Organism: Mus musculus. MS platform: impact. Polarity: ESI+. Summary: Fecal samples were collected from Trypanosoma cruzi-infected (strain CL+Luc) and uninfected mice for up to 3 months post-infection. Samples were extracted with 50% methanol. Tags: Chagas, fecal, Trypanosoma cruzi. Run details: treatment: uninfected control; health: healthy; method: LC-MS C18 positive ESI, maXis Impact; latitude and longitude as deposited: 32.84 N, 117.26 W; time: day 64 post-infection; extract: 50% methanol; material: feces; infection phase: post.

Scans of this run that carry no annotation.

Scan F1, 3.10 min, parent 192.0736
peakList = [(91.058, 2), (104.053, 2), (118.068, 6), (128.052, 52), (129.053, 5), (132.047, 19), (146.063, 100), (147.066, 6)]

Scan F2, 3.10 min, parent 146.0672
peakList = [(77.043, 4), (91.058, 18), (95.052, 3), (101.042, 4), (105.048, 9), (117.060, 8), (118.068, 6), (128.052, 100), (129.049, 34), (130.045, 5)]

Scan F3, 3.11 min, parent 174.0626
peakList = [(91.058, 8), (104.053, 9), (105.049, 4), (117.061, 5), (118.068, 8), (128.052, 100), (129.050, 14), (132.047, 38), (146.063, 73), (147.066, 6)]

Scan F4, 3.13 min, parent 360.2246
peakList = [(72.085, 56), (84.048, 24), (86.101, 75), (102.058, 60), (132.105, 72), (197.131, 91), (201.126, 92), (229.119, 23), (243.136, 100), (244.138, 12)]

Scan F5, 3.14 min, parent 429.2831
peakList = [(70.069, 17), (72.085, 14), (86.100, 27), (120.084, 13), (173.094, 13), (173.132, 18), (199.183, 11), (201.089, 13), (229.157, 100), (230.160, 12)]

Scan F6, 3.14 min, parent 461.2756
peakList = [(86.100, 47), (130.053, 25), (147.079, 53), (173.131, 100), (201.125, 48), (203.105, 20), (231.100, 18), (242.153, 16), (243.135, 18), (260.162, 25)]

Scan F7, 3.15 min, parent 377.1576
peakList = [(86.100, 4), (120.085, 3), (129.105, 4), (172.090, 16), (198.069, 4), (200.083, 5), (216.080, 11), (243.090, 100), (244.093, 14), (359.136, 5)]

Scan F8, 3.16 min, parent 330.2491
peakList = [(70.070, 13), (72.085, 29), (86.101, 100), (110.075, 12), (120.084, 10), (169.137, 10), (185.168, 57), (215.142, 27), (217.158, 13), (231.172, 15)]

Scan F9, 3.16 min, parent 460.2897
peakList = [(86.100, 89), (120.084, 42), (147.080, 42), (173.132, 100), (197.132, 33), (201.126, 81), (229.122, 37), (229.157, 34), (242.153, 36), (260.163, 36)]

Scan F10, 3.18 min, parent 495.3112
peakList = [(112.116, 24), (155.121, 35), (225.093, 27), (350.177, 18), (421.214, 40), (452.256, 32), (466.272, 100), (467.275, 35), (478.272, 46), (479.275, 16)]

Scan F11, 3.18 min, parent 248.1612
peakList = [(84.085, 13), (107.053, 13), (112.116, 19), (113.074, 11), (120.060, 9), (131.053, 10), (155.121, 58), (210.070, 14), (225.094, 100), (226.097, 15)]

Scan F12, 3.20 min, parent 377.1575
peakList = [(86.101, 23), (110.075, 14), (120.084, 38), (136.079, 19), (166.089, 15), (172.089, 15), (187.111, 12), (216.078, 15), (243.090, 100), (244.092, 14)]
